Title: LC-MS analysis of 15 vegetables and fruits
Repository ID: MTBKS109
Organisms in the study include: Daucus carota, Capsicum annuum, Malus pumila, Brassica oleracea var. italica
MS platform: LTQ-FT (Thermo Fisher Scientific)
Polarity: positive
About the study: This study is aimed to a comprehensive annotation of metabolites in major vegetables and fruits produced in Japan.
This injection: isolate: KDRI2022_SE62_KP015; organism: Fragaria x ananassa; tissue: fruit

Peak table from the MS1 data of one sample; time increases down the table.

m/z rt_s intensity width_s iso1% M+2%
609.217 2302 5.8e4 24 - -
561.198 2302 2.6e4 34 - -
343.153 2306 3.3e4 14 - -
839.164 2306 2.1e4 42 - -
198.185 2306 1.8e4 32 - -
845.070 2306 1.7e4 32 - -
237.087 2306 1.3e4 27 - -
307.103 2306 1.1e4 32 - -
537.130 2309 8.4e4 23 - -
223.071 2309 1.9e4 51 - -
236.091 2309 1.4e4 56 - -
171.076 2312 2.3e4 68 - -
391.284 2312 2.2e4 127 - -
270.097 2312 2.2e4 49 - -
261.087 2312 2.2e4 23 - -
954.208 2316 6.4e4 22 - -
1443.347 2316 4.9e4 24 - -
168.065 2316 1.6e4 40 - -
275.139 2321 5.4e4 29 - -
1010.239 2321 3.9e4 37 97 -
1154.266 2321 2.2e4 57 - -
435.116 2325 3.5e4 22 - -
453.131 2325 1.7e4 18 - -
613.689 2341 8.5e4 26 - -
615.792 2341 7.7e4 32 - -
846.061 2341 6.9e4 21 - -
847.059 2341 6.7e4 26 - -
553.116 2341 6.0e4 17 - -
103.825 2341 5.8e4 18 - -
519.290 2341 5.5e4 17 - -
518.810 2341 3.1e4 21 - -
1040.247 2345 6.8e4 17 - -
562.951 2345 5.7e4 21 - -
518.888 2345 5.3e4 17 - -
518.836 2345 4.3e4 28 - -
274.092 2345 3.4e4 407 - -
519.319 2345 2.9e4 22 - -
577.134 2367 5.5e4 72 - -
866.713 2367 1.7e4 40 - -
549.124 2372 6.6e4 18 - -
290.074 2376 4.0e4 28 - -
751.776 2376 3.3e4 18 - -
846.069 2376 2.9e4 85 - -
865.192 2385 3.6e4 57 - -
561.136 2385 3.5e4 47 - -
272.112 2394 5.5e4 21 - -
666.153 2394 3.3e4 22 - -
751.770 2394 2.4e4 33 - -
937.093 2398 3.0e4 29 - -
186.076 2398 1.6e4 40 - -
253.071 2398 1.4e4 66 - -
238.071 2406 5.4e4 274 - -
465.065 2406 3.7e4 36 - -
270.097 2406 2.0e4 33 - -
562.071 2409 2.3e4 32 - -
252.087 2409 2.0e4 46 - -
171.076 2409 1.9e4 39 - -
1119.204 2413 8.3e4 21 50 -
370.170 2413 8.1e4 25 - -
335.133 2413 8.0e4 21 - -
483.076 2413 6.2e4 36 - -
803.094 2413 6.1e4 40 49 -
256.081 2413 5.3e4 402 - -
317.137 2413 5.3e4 17 - -
847.071 2413 2.8e4 98 - -
866.696 2413 2.7e4 36 - -
670.702 2413 2.1e4 48 - -
361.149 2416 7.6e4 17 - -
975.037 2416 2.3e4 29 - -
953.102 2419 7.9e4 46 - -
935.077 2423 5.2e4 116 48 -
971.103 2423 4.7e4 24 - -
874.297 2427 5.5e4 18 - -
970.106 2427 3.9e4 24 - -
1443.341 2427 3.8e4 90 76 -
783.159 2431 7.6e4 15 - -
866.202 2431 6.6e4 113 70 -
471.020 2431 3.8e4 33 - -
865.203 2431 3.6e4 42 - -
722.175 2431 2.8e4 46 79 -
845.082 2431 1.7e4 54 - -
1010.236 2434 3.8e4 97 108 -
590.114 2434 2.7e4 15 - -
667.156 2434 2.5e4 30 - -
558.253 2434 1.9e4 15 - -
612.229 2438 4.4e4 38 - -
1444.340 2438 2.9e4 48 - -
867.704 2438 1.6e4 18 - -
1138.273 2438 1.5e4 26 - -
595.202 2441 5.4e4 33 - -
1154.262 2441 3.4e4 82 - -
357.118 2441 3.0e4 18 - -
1002.739 2441 2.9e4 38 - -
366.206 2446 4.7e4 18 - -
1125.288 2446 3.3e4 28 - -
303.136 2446 1.8e4 14 - -
223.071 2446 1.1e4 26 - -
907.100 2449 1.1e4 28 - -
609.216 2452 6.6e4 53 37 -
417.118 2452 3.0e4 30 - -
